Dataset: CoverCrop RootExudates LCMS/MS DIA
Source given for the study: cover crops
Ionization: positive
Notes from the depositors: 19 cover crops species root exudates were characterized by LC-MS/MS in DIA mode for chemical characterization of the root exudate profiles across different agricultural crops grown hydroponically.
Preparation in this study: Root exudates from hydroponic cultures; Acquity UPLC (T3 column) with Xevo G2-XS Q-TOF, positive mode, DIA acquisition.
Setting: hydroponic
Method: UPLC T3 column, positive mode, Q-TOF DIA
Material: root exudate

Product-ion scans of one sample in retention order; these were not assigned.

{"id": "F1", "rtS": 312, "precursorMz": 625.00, "masses": [112.1124, 121.0286, 149.0236, 150.0267, 167.0340, 204.9811, 207.0657, 214.0868, 265.1076, 305.0999, 306.1040, 327.0823, 343.1724, 354.1890, 385.9719, 393.1542, 421.1107, 479.1528, 487.0918, 533.1993, 597.3441, 611.3240], "heights": [13, 29, 100, 8, 14, 23, 41, 23, 27, 51, 8, 10, 10, 19, 10, 7, 20, 11, 14, 7, 12, 10]}

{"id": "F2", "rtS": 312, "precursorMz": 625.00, "masses": [112.1127, 121.0290, 149.0238, 150.0269, 167.0342, 204.9814, 207.0660, 214.0870, 265.1078, 305.1001, 306.1040, 319.2386, 327.0826, 343.1730, 354.1891, 385.9726, 393.1537, 421.1109, 461.2360, 479.1541, 487.0922, 611.3240], "heights": [15, 28, 100, 8, 14, 25, 44, 20, 31, 52, 8, 9, 10, 10, 19, 11, 8, 22, 8, 11, 14, 8]}

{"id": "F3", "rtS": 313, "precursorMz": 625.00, "masses": [112.1125, 121.0288, 137.0707, 149.0236, 150.0273, 167.0342, 204.9812, 207.0657, 214.0866, 265.1072, 305.1000, 306.1041, 319.2385, 327.0820, 343.1728, 354.1885, 385.9722, 393.1529, 421.1109, 461.2355, 479.1528, 487.0917], "heights": [16, 28, 8, 100, 8, 12, 24, 47, 14, 31, 54, 7, 16, 10, 7, 16, 9, 8, 23, 11, 10, 13]}

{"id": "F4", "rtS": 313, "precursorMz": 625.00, "masses": [112.1121, 121.0287, 137.0706, 149.0237, 150.0272, 167.0342, 204.9812, 207.0658, 237.1600, 265.1077, 267.1627, 305.1001, 306.1038, 319.2381, 327.0821, 331.2086, 354.1888, 385.9728, 421.1108, 461.2361, 479.1536, 487.0921], "heights": [15, 27, 11, 100, 8, 12, 23, 47, 8, 30, 8, 55, 8, 23, 10, 10, 11, 9, 20, 14, 11, 12]}

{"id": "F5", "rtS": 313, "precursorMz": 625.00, "masses": [112.1126, 121.0287, 137.0710, 149.0237, 167.0345, 204.9813, 207.0659, 229.0480, 237.1596, 265.1075, 267.1627, 305.1003, 306.1042, 319.2385, 327.0822, 331.2097, 385.9718, 421.1109, 461.2361, 479.1536, 487.0914, 493.2615], "heights": [15, 27, 13, 100, 12, 23, 47, 11, 8, 28, 9, 54, 8, 28, 10, 13, 9, 19, 14, 12, 11, 9]}

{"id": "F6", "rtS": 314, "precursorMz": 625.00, "masses": [112.1123, 121.0287, 137.0708, 149.0237, 150.0271, 167.0340, 204.9812, 207.0658, 229.0477, 237.1601, 265.1078, 305.1002, 319.2385, 331.2093, 385.9725, 393.1533, 421.1109, 450.2442, 461.2354, 479.1541, 487.0921, 493.2616], "heights": [14, 26, 14, 100, 9, 12, 22, 47, 15, 10, 27, 49, 31, 15, 8, 8, 19, 9, 9, 12, 11, 9]}

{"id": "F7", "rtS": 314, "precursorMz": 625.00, "masses": [112.1123, 121.0288, 130.0293, 137.0709, 148.0396, 149.0237, 150.0271, 167.0339, 204.9812, 207.0657, 229.0478, 237.1597, 265.1074, 305.0996, 319.2383, 331.2090, 393.1544, 421.1108, 450.2427, 479.1530, 487.0922, 493.2602], "heights": [14, 24, 11, 15, 10, 100, 8, 12, 21, 50, 24, 12, 28, 39, 38, 17, 10, 26, 13, 13, 8, 10]}

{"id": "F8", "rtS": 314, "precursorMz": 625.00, "masses": [112.1125, 121.0288, 130.0293, 137.0712, 148.0395, 149.0238, 204.9812, 207.0658, 229.0475, 237.1598, 265.1075, 305.1004, 319.2388, 331.2094, 393.1538, 421.1109, 450.2435, 450.7452, 479.1537, 493.2606, 551.1760, 611.3251], "heights": [16, 20, 17, 19, 16, 100, 16, 56, 34, 13, 26, 25, 44, 19, 11, 34, 23, 10, 13, 10, 9, 9]}

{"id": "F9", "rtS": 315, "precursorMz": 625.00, "masses": [102.0345, 112.1126, 121.0287, 130.0295, 137.0711, 148.0392, 149.0238, 171.0054, 204.9815, 207.0657, 229.0476, 237.1599, 265.1072, 305.1004, 319.2384, 331.2092, 393.1540, 421.1106, 450.2436, 450.7445, 479.1529, 493.2615], "heights": [10, 17, 17, 24, 20, 22, 100, 11, 10, 57, 43, 15, 24, 13, 48, 20, 11, 42, 38, 16, 12, 11]}

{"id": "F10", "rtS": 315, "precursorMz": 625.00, "masses": [102.0340, 112.1124, 121.0285, 130.0290, 133.0867, 137.0710, 148.0396, 149.0236, 171.0054, 207.0653, 229.0473, 237.1600, 265.1077, 319.2380, 320.2409, 331.2089, 421.1103, 422.1137, 450.2428, 450.7448, 479.1530, 493.2610], "heights": [12, 16, 15, 31, 11, 25, 28, 100, 13, 60, 51, 21, 25, 64, 13, 25, 52, 10, 49, 20, 12, 14]}

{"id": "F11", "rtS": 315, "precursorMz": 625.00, "masses": [102.0344, 112.1122, 121.0289, 130.0288, 137.0711, 148.0395, 149.0237, 171.0053, 207.0655, 229.0474, 237.1602, 265.1073, 270.1100, 319.2380, 320.2414, 331.2094, 421.1101, 422.1138, 450.2430, 450.7447, 479.1525, 493.2604], "heights": [13, 14, 14, 32, 33, 30, 100, 14, 58, 55, 24, 21, 9, 81, 18, 31, 54, 10, 35, 15, 12, 13]}

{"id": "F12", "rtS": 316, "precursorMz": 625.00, "masses": [102.0342, 112.1124, 121.0286, 130.0291, 137.0712, 148.0396, 149.0237, 155.0814, 171.0057, 207.0658, 219.1491, 229.0475, 237.1601, 265.1073, 319.2383, 320.2410, 331.2093, 421.1101, 422.1138, 450.2438, 479.1530, 493.2603], "heights": [13, 13, 14, 31, 39, 29, 100, 9, 14, 61, 9, 62, 28, 19, 93, 20, 41, 57, 11, 19, 14, 12]}
